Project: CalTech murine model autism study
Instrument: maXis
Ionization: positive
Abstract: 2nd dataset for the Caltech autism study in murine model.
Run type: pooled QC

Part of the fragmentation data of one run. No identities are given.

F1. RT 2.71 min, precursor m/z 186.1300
{163.1142(999) | 186.1319(864) | 145.1039(292) | 181.1288(230) | 127.0929(217) | 145.9340(135) | 164.0378(122) | 168.0800(105) | 147.0452(102) | 128.0626(99) | 182.1246(95) | 75.0279(92) | 163.0718(89) | 134.0672(85) | 162.0077(85) | 183.1274(85) | 85.1027(82) | 98.9575(82) | 95.0518(79) | 121.0697(76) | 109.0663(72) | 145.0009(69)}

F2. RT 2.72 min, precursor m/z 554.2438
{554.2505(999) | 455.1862(116) | 500.2076(108) | 201.1199(88) | 538.2792(86) | 518.2174(84) | 497.2761(78) | 536.2301(78) | 460.3039(76) | 512.2088(74) | 516.4902(74) | 539.2850(74) | 161.9760(72) | 524.2927(71) | 236.0135(69) | 368.8799(65) | 548.0134(65) | 184.1094(63) | 186.1261(63) | 476.7039(63) | 86.0971(61) | 279.1156(59)}

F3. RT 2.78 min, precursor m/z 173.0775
{173.0794(999) | 150.0150(429) | 149.0579(159) | 155.0019(150) | 130.0611(141) | 131.0300(141) | 141.0374(141) | 155.1072(124) | 131.9294(120) | 157.0034(120) | 132.0043(111) | 85.0448(81) | 149.9386(81) | 143.0021(60) | 159.0941(51)}

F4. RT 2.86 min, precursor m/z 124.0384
{124.0385(999) | 100.0347(163) | 113.9585(110) | 79.0181(88)}

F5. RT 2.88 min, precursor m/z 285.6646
{251.1429(999) | 242.1318(898) | 272.1547(862) | 233.1262(840) | 206.1147(739) | 260.1453(735) | 224.1277(651) | 215.1207(444) | 149.1342(312) | 274.1523(299) | 169.0713(246) | 263.1508(242) | 251.3079(233) | 79.0199(229) | 202.1090(224) | 183.0331(207) | 227.1541(185) | 231.0209(180) | 187.1090(176) | 263.2272(167) | 174.1321(150) | 177.0138(145)}

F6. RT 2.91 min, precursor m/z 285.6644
{224.1239(999) | 260.1459(690) | 274.1590(646) | 251.1394(614) | 215.1166(521) | 242.1310(456) | 233.1271(434) | 254.1425(413) | 272.1569(386) | 191.1002(304) | 93.0706(250) | 208.0949(201) | 113.0599(185) | 210.1300(185) | 263.1520(185) | 84.9613(168) | 269.1579(168) | 200.1100(163) | 247.0919(163) | 199.9786(157) | 251.1872(157) | 183.0153(152)}

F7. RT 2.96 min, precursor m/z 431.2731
{431.2756(999) | 159.1143(204) | 355.2566(156) | 373.2719(148) | 429.2726(105) | 429.2469(101) | 374.2787(99) | 411.3177(83) | 429.3651(83) | 271.2023(75) | 314.1942(69) | 147.1136(67) | 234.0070(67) | 239.1742(67) | 183.0248(65) | 103.0539(59) | 170.1077(59) | 337.2389(59) | 199.1508(57) | 232.1680(57) | 415.1029(57) | 145.1056(55)}

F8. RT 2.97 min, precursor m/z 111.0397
{96.0103(999) | 87.0071(466) | 106.0355(344) | 78.0013(333) | 99.0134(333) | 79.0199(289) | 88.0080(278) | 100.9902(266)}

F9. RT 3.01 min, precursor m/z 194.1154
{194.1167(999) | 135.0418(184) | 116.9684(138) | 186.9551(109) | 189.0421(109) | 167.0300(105) | 141.9574(96) | 172.0522(96) | 79.0185(88) | 97.0966(75) | 133.9364(71) | 136.0453(71) | 149.0413(71) | 150.9316(54) | 173.0300(54)}

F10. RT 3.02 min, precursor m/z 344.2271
{344.2238(999) | 240.2252(226) | 262.2004(209) | 175.0048(200) | 298.2162(186) | 194.0529(151) | 230.9620(151) | 328.2039(146) | 132.9974(142) | 228.1745(138) | 274.2585(129) | 225.1607(115) | 300.8957(115) | 319.1814(115) | 276.8683(111) | 327.0794(107) | 249.1378(102) | 266.0275(102) | 132.9627(93) | 152.9392(93) | 323.1801(93) | 163.0695(89)}

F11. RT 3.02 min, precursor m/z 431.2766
{431.2806(999) | 373.2732(127) | 355.2604(121) | 238.1112(115) | 268.2787(112) | 410.0378(109) | 356.2847(100) | 223.0745(94) | 213.1144(88) | 297.1838(88) | 307.9962(88) | 144.0698(82) | 281.0955(82) | 415.3393(80) | 202.1625(77) | 372.7699(77) | 411.2361(74) | 293.1654(71) | 365.1972(71) | 392.2767(71) | 291.0103(68) | 237.0838(65)}

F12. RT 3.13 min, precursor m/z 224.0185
{224.0205(999) | 167.9906(356) | 166.9837(303) | 129.0119(84) | 142.9757(82) | 148.0215(65) | 168.9915(60) | 200.9760(60) | 179.1250(58) | 205.0854(55) | 142.9356(53) | 167.9597(48) | 141.9607(46) | 172.9476(46) | 182.9886(46) | 184.0048(46) | 116.0035(43) | 192.9318(43) | 153.0659(41) | 163.1138(39) | 163.0946(34) | 181.0026(31)}

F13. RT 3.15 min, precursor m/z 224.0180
{224.0201(999) | 166.9835(145) | 182.0103(127) | 167.9944(93) | 151.9697(75) | 197.1394(75) | 207.1564(72) | 159.9556(65) | 162.0385(65) | 182.0551(49) | 192.9971(47) | 205.0491(47) | 160.9785(44) | 145.0645(41) | 214.1661(34)}

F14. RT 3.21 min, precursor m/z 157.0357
{79.0204(999) | 146.0056(191) | 140.9819(128) | 117.0276(93) | 125.0074(86) | 132.9798(80) | 136.9849(51)}

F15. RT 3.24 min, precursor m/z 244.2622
{244.2611(999) | 223.0520(138) | 209.1221(131) | 191.1262(115) | 161.1290(108) | 233.1089(108) | 201.9827(96) | 93.0715(92) | 205.0061(92) | 215.0199(85) | 222.0003(85) | 151.9474(69) | 180.9767(69) | 195.0392(69) | 166.9773(58) | 226.2532(50)}

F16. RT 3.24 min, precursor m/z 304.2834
{304.2862(999) | 122.0881(133) | 183.0281(107) | 225.1473(104) | 164.0840(102) | 209.0462(81) | 104.1037(69) | 198.0770(69) | 264.1288(69) | 102.0546(64) | 300.9118(64) | 302.2283(64) | 302.2672(62) | 260.9500(59) | 171.9014(57) | 207.1678(57) | 287.1415(55) | 124.9725(52) | 119.0916(50) | 215.1770(50) | 282.8819(50) | 200.1135(45)}

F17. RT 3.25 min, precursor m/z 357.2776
{357.2808(999) | 355.2418(310) | 161.1326(265) | 303.1706(256) | 95.0870(221) | 149.1291(186) | 180.1013(177) | 311.9193(155) | 282.0540(150) | 317.1374(150) | 339.2218(146) | 135.1157(137) | 163.0865(137) | 195.1314(137) | 162.1383(124) | 338.2462(124) | 354.7905(124) | 211.1424(115) | 321.9369(115) | 159.0471(110) | 81.0697(106) | 120.0897(106)}

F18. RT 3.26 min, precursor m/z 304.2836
{304.2817(999) | 186.9277(150) | 226.1056(142) | 122.0843(126) | 132.0517(126) | 220.1122(126) | 136.1100(118) | 183.0794(114) | 188.0733(114) | 84.0798(110) | 197.0978(110) | 221.1295(110) | 249.1689(110) | 275.9684(110) | 149.0129(102) | 237.8077(102) | 86.0549(97) | 193.0508(97) | 302.2694(93) | 118.0804(89) | 95.0857(85) | 180.1004(85)}

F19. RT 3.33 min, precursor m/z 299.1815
{299.1804(999) | 166.9784(127) | 162.0189(112) | 83.0825(85) | 239.0016(85) | 249.1436(81) | 253.1418(78) | 295.1451(78) | 160.0426(75) | 214.0977(75) | 258.9686(75) | 185.0111(69) | 185.1168(69) | 244.0325(66) | 255.1610(66) | 267.1558(66) | 281.1898(63) | 279.2303(60) | 135.1134(57) | 177.1575(57) | 223.0990(57) | 241.1395(57)}

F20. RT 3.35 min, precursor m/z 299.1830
{299.1801(999) | 101.0051(175) | 119.0147(131) | 223.0076(131) | 232.9456(131) | 194.9496(119) | 240.9894(115) | 238.0132(111) | 274.9011(111) | 241.1880(107) | 204.9363(100) | 277.0344(100) | 204.0603(96) | 297.2396(96) | 179.9696(92) | 282.1521(92) | 169.1003(88) | 218.0743(88) | 275.0293(88) | 196.9769(84) | 209.8949(84) | 258.1713(84)}

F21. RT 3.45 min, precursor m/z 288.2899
{288.2867(999) | 268.2619(243) | 286.2731(226) | 269.2648(136) | 264.9419(73) | 200.0837(58) | 270.2774(58) | 136.9766(55) | 266.0534(55) | 253.0034(54) | 218.1231(51) | 255.1487(51) | 213.1450(49) | 265.1057(49) | 152.9463(44) | 195.9623(41) | 276.1057(39) | 285.9633(38) | 246.1550(36) | 271.2689(36) | 285.8092(36) | 100.9922(35)}

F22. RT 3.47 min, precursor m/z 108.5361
{98.5121(999) | 87.0086(394) | 106.5173(255) | 97.5120(168) | 99.5168(163) | 76.9904(125) | 87.0657(53) | 89.5092(53)}

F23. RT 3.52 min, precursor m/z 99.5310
{87.0035(999) | 86.0067(574) | 95.0061(564) | 98.0181(406) | 88.0230(386) | 77.9988(317) | 96.0062(297)}

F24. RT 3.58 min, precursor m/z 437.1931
{437.1896(999) | 303.1177(162) | 369.1727(105) | 331.0788(102) | 382.8439(99) | 394.7778(90) | 329.1643(87) | 158.9667(84) | 229.1098(84) | 275.2098(84) | 339.1366(84) | 286.9665(81) | 247.8384(78) | 314.9470(78) | 364.0417(78) | 388.3556(78) | 293.9995(75) | 379.1793(75) | 389.6549(75) | 394.1442(75) | 399.3235(75) | 400.1965(75)}

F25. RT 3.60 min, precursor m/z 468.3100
{184.0730(999) | 468.3055(455) | 185.0755(143) | 86.0941(135) | 466.3265(130) | 187.1544(125) | 355.2120(112) | 389.2032(96) | 269.0752(94) | 440.5238(94) | 142.9836(91) | 365.6698(91) | 186.0595(88) | 193.1555(81) | 369.1809(81) | 248.8703(78) | 377.1411(75) | 397.1768(75) | 229.2303(73) | 140.9964(70) | 405.1978(70) | 189.1602(68)}

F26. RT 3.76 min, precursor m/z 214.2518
{214.2508(999) | 143.9930(106) | 148.0395(92) | 147.0024(84) | 99.0420(81) | 81.0701(75) | 162.0145(70) | 139.0724(67) | 149.9417(67) | 131.9331(61) | 152.9349(61) | 202.9775(61) | 144.9767(53) | 183.1390(53) | 195.1275(53) | 178.0385(50) | 190.9992(47) | 154.9440(31)}

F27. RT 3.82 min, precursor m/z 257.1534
{234.1367(999) | 225.1309(940) | 197.1037(533) | 233.0924(356) | 142.0814(330) | 84.9595(322) | 245.1305(322) | 178.0997(313) | 182.0870(313) | 175.0069(288) | 216.1370(271) | 220.0547(271) | 81.0688(262) | 199.0210(262) | 234.2819(262) | 246.1553(245) | 199.0844(220) | 205.0659(220) | 172.0905(212) | 217.0654(212) | 234.0404(212) | 236.1328(212)}

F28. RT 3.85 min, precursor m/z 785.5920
{357.2779(999) | 184.0753(377) | 785.5955(315) | 375.2891(280) | 358.2779(265) | 605.5449(231) | 782.5629(197) | 221.1517(131) | 603.5534(120) | 352.2825(114) | 215.1832(105) | 161.1305(102) | 275.2022(95) | 339.2649(93) | 162.9486(87) | 606.5447(81) | 393.3007(80) | 355.2690(78) | 201.1653(75) | 604.5304(73) | 603.5200(68) | 585.3461(64)}

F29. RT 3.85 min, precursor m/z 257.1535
{234.1380(999) | 246.1446(833) | 225.1304(755) | 155.0616(422) | 123.0362(389) | 133.0999(377) | 209.0453(355) | 237.1430(344) | 134.9566(333) | 226.1387(322) | 218.0374(311) | 245.8898(311) | 165.1281(289) | 207.0470(289) | 157.0688(278) | 229.0698(278) | 190.0900(266) | 101.0022(255) | 172.9469(255) | 107.0856(244) | 180.1113(244) | 196.9591(244)}

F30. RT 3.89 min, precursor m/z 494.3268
{184.0722(999) | 494.3251(975) | 104.1075(166) | 357.2752(129) | 166.0613(95) | 86.0945(90) | 125.0008(88) | 185.0668(71) | 419.1476(63) | 122.0262(61) | 424.1077(61) | 120.0847(58) | 200.1503(58) | 367.2113(56) | 476.3341(56) | 282.2509(54) | 425.2762(54) | 79.0222(53) | 198.1181(53) | 413.2834(53) | 87.0995(51) | 420.0258(51)}

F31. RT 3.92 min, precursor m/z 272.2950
{272.2956(999) | 232.9549(193) | 270.1395(154) | 154.9939(131) | 234.1395(123) | 136.0455(120) | 170.9603(112) | 177.0154(112) | 194.9375(112) | 256.2014(104) | 185.0449(100) | 248.9666(100) | 131.9763(96) | 227.1451(96) | 150.9511(89) | 247.0822(85) | 266.9860(81) | 115.0399(77) | 180.9862(77) | 152.9457(73) | 257.1428(69) | 152.8790(66)}

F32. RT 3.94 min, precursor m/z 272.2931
{272.2951(999) | 136.9742(146) | 135.0781(84) | 147.9711(81) | 225.2454(76) | 174.0200(72) | 192.9483(72) | 239.0374(72) | 192.9288(69) | 176.9401(65) | 266.9818(65) | 229.9355(62) | 248.9690(62) | 250.1161(62) | 160.0208(60) | 161.0899(57) | 201.0887(57) | 172.9912(50) | 175.1415(50) | 188.9480(50) | 83.0242(48) | 136.9555(48)}

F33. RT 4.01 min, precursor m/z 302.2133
{302.2130(999) | 282.2843(354) | 297.0838(172) | 298.0305(167) | 116.0502(162) | 210.0025(157) | 95.0868(153) | 76.0234(138) | 198.2166(138) | 97.0996(133) | 260.9684(123) | 238.9326(113) | 283.2782(113) | 285.0005(113) | 199.1705(108) | 203.1080(108) | 221.0554(108) | 277.0131(108) | 245.1870(103) | 286.1780(103) | 134.9785(98) | 81.0735(93)}

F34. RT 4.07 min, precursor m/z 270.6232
{197.8979(999) | 228.9766(973) | 118.9193(871) | 228.9450(819) | 237.0707(819) | 184.0792(743) | 206.0713(717) | 131.0016(666) | 154.9348(666) | 230.9470(666) | 98.9749(640) | 132.9229(589) | 136.9303(589) | 190.9613(589) | 100.9893(563) | 151.9821(563) | 172.9516(563) | 136.9755(538) | 172.0521(512) | 204.0785(487) | 269.1145(487) | 212.1190(461)}

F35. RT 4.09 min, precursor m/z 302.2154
{302.2120(999) | 285.1851(250) | 256.2078(213) | 198.2260(174) | 123.1200(134) | 240.0869(116) | 88.0788(104) | 166.0591(104) | 199.1653(100) | 239.1883(88) | 193.0057(82) | 264.2631(82) | 81.0639(79) | 167.8840(79) | 285.1371(79) | 153.9348(76) | 223.9411(76) | 244.9714(76) | 255.1219(76) | 237.8410(73) | 101.0422(70) | 120.0131(70)}

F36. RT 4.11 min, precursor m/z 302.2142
{302.2162(999) | 198.2195(158) | 256.2169(140) | 76.0203(115) | 109.1010(97) | 284.2920(92) | 131.0820(88) | 286.1926(82) | 154.9891(72) | 121.1000(68) | 79.0556(66) | 220.9185(66) | 263.1501(66) | 88.0401(64) | 300.6740(64) | 281.0094(58) | 195.1367(55) | 228.0609(55) | 206.0242(51) | 285.3129(51) | 151.1128(49) | 104.1078(47)}

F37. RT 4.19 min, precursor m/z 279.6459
{184.0709(999) | 240.1012(864) | 124.9924(335) | 228.9789(284) | 271.1494(277) | 211.0704(226) | 104.1089(213) | 278.1147(213) | 269.9828(187) | 95.0848(168) | 131.0014(168) | 149.0196(168) | 162.9496(168) | 157.0631(161) | 240.0463(161) | 226.9630(155) | 185.0728(148) | 199.9650(148) | 217.9919(148) | 254.9877(148) | 86.0984(142) | 175.0195(142)}

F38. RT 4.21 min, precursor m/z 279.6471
{149.0219(999) | 134.0707(882) | 184.0821(749) | 105.1004(682) | 99.0451(649) | 192.9520(649) | 248.0221(566) | 199.0991(533) | 118.9195(516) | 176.9713(483) | 209.1542(466) | 195.9444(433) | 215.1734(433) | 198.9705(416) | 204.0012(416) | 237.0280(416) | 165.0302(400) | 246.9572(400) | 172.9879(383) | 241.9823(383) | 241.1084(366) | 262.9653(366)}

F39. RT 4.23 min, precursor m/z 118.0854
{118.0844(999) | 107.0224(88) | 105.9993(84)}

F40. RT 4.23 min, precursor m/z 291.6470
{231.9880(999) | 104.1045(672) | 214.9825(672) | 249.0432(636) | 234.9592(618) | 180.9574(581) | 197.0096(581) | 275.1935(581) | 162.9719(545) | 136.9734(527) | 152.9857(527) | 201.9325(527) | 198.9689(509) | 154.9878(490) | 111.0394(472) | 170.9034(472) | 213.1295(472) | 284.9444(454) | 158.1808(436) | 289.1331(436) | 83.0873(400) | 124.9970(400)}

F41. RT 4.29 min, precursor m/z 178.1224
{178.1239(999) | 119.0478(151) | 147.0084(117) | 101.0022(102) | 152.9684(86) | 148.0028(62) | 134.0104(59)}

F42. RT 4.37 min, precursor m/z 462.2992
{462.2974(999) | 290.2838(222) | 308.2963(102) | 291.2850(96) | 444.3022(84) | 241.7945(66) | 247.2422(65) | 198.0517(63) | 133.1018(62) | 443.3305(62) | 425.3526(56) | 151.1496(55) | 203.1703(52) | 232.1978(52) | 445.3865(51) | 159.1280(50) | 367.3109(47) | 424.3198(45) | 126.0229(44) | 228.9309(44) | 339.6711(41) | 184.1170(40)}

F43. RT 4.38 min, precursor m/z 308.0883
{285.0717(999) | 303.0812(264) | 308.0868(203) | 286.0785(187) | 240.0981(118) | 295.6743(104) | 230.9561(100) | 232.9966(82) | 173.0007(81) | 210.9988(75) | 172.0476(72) | 277.1655(72) | 140.0532(68) | 226.0729(66) | 268.0225(65) | 77.0263(61) | 145.0271(61) | 184.0733(61) | 235.0314(59) | 130.0490(57) | 276.8369(57) | 79.0218(56)}

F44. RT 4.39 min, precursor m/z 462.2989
{462.2981(999) | 290.2844(130) | 136.9265(114) | 217.1560(107) | 411.8680(100) | 426.3416(93) | 373.1385(81) | 421.8137(81) | 149.1346(77) | 443.3524(74) | 81.0704(72) | 308.2898(72) | 135.0029(70) | 227.9343(67) | 319.1659(67) | 177.1627(65) | 198.0448(65) | 104.1093(63) | 220.9103(63) | 335.8136(63) | 216.0222(60) | 275.1207(60)}

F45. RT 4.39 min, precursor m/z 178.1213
{178.1224(999) | 101.0013(276) | 156.0433(100) | 158.0553(100) | 168.9650(88) | 128.0194(78) | 134.9762(75) | 101.1211(69) | 126.0107(66)}

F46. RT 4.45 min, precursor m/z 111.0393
{87.0050(999) | 99.0101(990) | 96.0107(434) | 96.0229(382) | 77.9983(321) | 79.0201(304) | 91.0328(295) | 88.0043(287) | 101.0370(261) | 87.0580(243) | 88.0233(226) | 97.0128(209) | 99.9496(182)}

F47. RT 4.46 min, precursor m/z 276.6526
{254.9859(999) | 256.0070(970) | 154.9436(942) | 126.0065(913) | 268.1435(885) | 211.9809(856) | 162.9471(828) | 196.9364(828) | 197.9915(799) | 257.9867(799) | 272.9915(799) | 86.0953(771) | 122.9122(771) | 259.1487(771) | 188.9252(742) | 198.9644(742) | 239.2331(685) | 139.0353(657) | 228.9762(628) | 118.9209(599) | 165.0571(599) | 192.9565(599)}

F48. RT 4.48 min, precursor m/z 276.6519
{184.0691(999) | 149.0205(521) | 211.9901(456) | 256.0057(445) | 127.1483(413) | 174.9477(348) | 228.9737(337) | 99.1180(326) | 242.9689(326) | 109.1018(315) | 268.1623(304) | 112.9893(293) | 125.0009(293) | 136.9244(282) | 231.9424(282) | 154.9379(271) | 240.1384(271) | 219.9318(261) | 178.0450(250) | 104.1045(228) | 110.1025(228) | 138.9239(228)}

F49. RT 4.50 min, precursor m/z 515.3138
{515.3135(999) | 459.2472(558) | 104.1070(433) | 313.2733(129) | 460.2580(97) | 146.9799(96) | 478.3271(82) | 184.0753(59) | 198.9671(47) | 162.9480(42) | 86.0971(41) | 479.3358(36) | 240.1041(35) | 478.2631(26) | 485.7762(25) | 486.2783(24) | 334.9539(23)}

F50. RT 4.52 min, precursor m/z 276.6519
{252.9514(999) | 104.1071(753) | 198.9727(737) | 108.1317(655) | 239.9869(590) | 99.1159(540) | 79.0224(491) | 206.1262(491) | 149.1321(459) | 239.2369(459) | 85.1006(442) | 124.1167(426) | 213.9502(410) | 231.1156(410) | 81.8768(393) | 136.9283(393) | 188.9186(393) | 81.0668(360) | 168.0498(360) | 184.0771(360) | 185.0742(360) | 223.0308(360)}

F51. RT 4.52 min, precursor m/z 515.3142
{459.2484(999) | 515.3118(921) | 104.1067(566) | 313.2764(165) | 460.2538(147) | 146.9830(134) | 478.3289(96) | 86.0952(67) | 449.2076(55) | 485.7826(55) | 105.1051(52) | 180.9566(52) | 162.9436(51) | 339.2864(50) | 479.3222(43) | 314.2782(42) | 496.3388(42) | 216.9802(42)}

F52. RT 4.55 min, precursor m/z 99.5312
{87.0062(999) | 98.0159(341) | 97.0273(248) | 90.9485(147) | 97.0021(108)}

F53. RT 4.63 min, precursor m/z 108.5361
{86.0047(999) | 95.0153(916) | 105.0126(624) | 87.0005(229)}

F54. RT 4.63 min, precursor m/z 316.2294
{316.2278(999) | 299.2050(119) | 212.2342(117) | 141.9969(84) | 248.8995(79) | 87.0423(77) | 86.0981(75) | 130.9992(75) | 258.1399(75) | 240.0709(70) | 87.0279(66) | 95.0841(66) | 314.1567(66) | 256.0023(64) | 167.0421(62) | 216.9785(62) | 270.2148(62) | 101.0399(59) | 104.1070(59) | 237.9442(59) | 240.0194(59) | 306.9128(59)}

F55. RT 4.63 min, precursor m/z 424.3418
{424.3463(999) | 85.0282(354) | 178.0253(181) | 151.1510(148) | 81.0720(144) | 422.1955(140) | 287.9686(136) | 398.9871(136) | 163.1043(132) | 248.1406(132) | 422.2773(127) | 183.9742(119) | 231.1367(115) | 267.1551(115) | 84.0893(111) | 330.1909(111) | 121.0668(107) | 279.2288(107) | 313.2027(107) | 179.1340(103) | 236.1287(99) | 365.2758(95)}

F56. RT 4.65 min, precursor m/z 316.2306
{316.2282(999) | 270.2250(180) | 256.0076(136) | 299.2183(120) | 284.2518(107) | 314.2856(107) | 101.0447(101) | 196.9329(98) | 123.1199(95) | 170.9056(95) | 88.0165(92) | 171.9270(89) | 296.2943(89) | 104.9988(85) | 255.2074(85) | 188.9209(82) | 213.2485(82) | 150.0664(79) | 268.1424(76) | 111.1001(73) | 137.1297(73) | 180.9830(73)}

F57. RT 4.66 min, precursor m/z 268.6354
{95.0865(999) | 184.0693(910) | 149.0121(767) | 216.9794(678) | 226.9520(678) | 258.0448(660) | 147.1160(606) | 85.1001(553) | 172.9286(553) | 215.0239(535) | 104.1036(464) | 118.9171(464) | 186.9476(446) | 217.9755(446) | 187.0072(392) | 217.0758(375) | 131.0029(357) | 136.9347(357) | 210.9625(357) | 244.0289(357) | 228.9740(339) | 243.9162(339)}

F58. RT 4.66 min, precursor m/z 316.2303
{316.2317(999) | 212.2355(346) | 87.0285(128) | 237.9857(125) | 150.9543(113) | 270.2285(108) | 261.0209(95) | 152.9431(88) | 81.0712(80) | 113.1434(80) | 299.2231(80) | 118.9231(73) | 271.1965(73) | 258.9575(70) | 104.1047(65) | 180.9849(65) | 214.9392(65) | 271.0053(65) | 273.0135(65) | 76.0212(63) | 171.1163(63) | 181.9631(63)}

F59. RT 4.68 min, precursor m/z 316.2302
{316.2283(999) | 184.0725(244) | 312.0347(181) | 295.1942(169) | 299.2066(150) | 212.2361(137) | 165.1035(112) | 286.1593(112) | 291.6801(109) | 240.9888(100) | 211.0773(97) | 248.1328(87) | 174.8685(84) | 247.0022(81) | 118.9237(78) | 296.0678(78) | 156.9727(72) | 206.9769(72) | 276.9053(69) | 298.1522(69) | 95.0852(62) | 218.0830(62)}

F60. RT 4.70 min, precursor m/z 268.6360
{259.0218(999) | 245.0302(910) | 184.0501(821) | 184.0695(799) | 201.1706(733) | 212.9941(733) | 163.0198(710) | 101.0011(688) | 242.3057(688) | 170.9115(621) | 180.9582(621) | 124.9837(555) | 112.9945(533) | 247.0076(533) | 95.0863(511) | 131.0023(511) | 152.9944(511) | 167.0308(488) | 208.0035(488) | 241.1426(488) | 239.9590(466) | 226.1812(400)}

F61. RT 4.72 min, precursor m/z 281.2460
{86.0965(999) | 240.0944(819) | 163.0134(650) | 109.1005(626) | 104.1080(602) | 242.2870(602) | 180.9564(566) | 133.1091(409) | 281.2479(397) | 123.1156(385) | 184.0763(373) | 151.0992(349) | 248.1278(349) | 83.0883(337) | 166.0558(325) | 186.0961(313) | 118.9240(301) | 154.9427(301) | 136.9346(289) | 169.0143(289) | 216.9753(289) | 231.9925(289)}

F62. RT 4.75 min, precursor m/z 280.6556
{184.0648(999) | 154.9379(835) | 136.9309(686) | 138.1520(581) | 199.9666(522) | 123.1277(477) | 167.0449(477) | 149.0147(462) | 81.0675(432) | 104.1094(432) | 229.1186(432) | 158.0357(418) | 172.9538(418) | 222.0010(418) | 107.0748(403) | 139.0314(403) | 242.2783(403) | 151.1449(388) | 198.9348(388) | 97.0978(373) | 220.9428(373) | 240.9875(373)}

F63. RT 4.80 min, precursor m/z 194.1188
{194.1152(999) | 108.0563(102) | 175.0370(95) | 175.0966(86) | 178.1192(80) | 90.9707(76) | 135.0448(70) | 132.9570(51)}
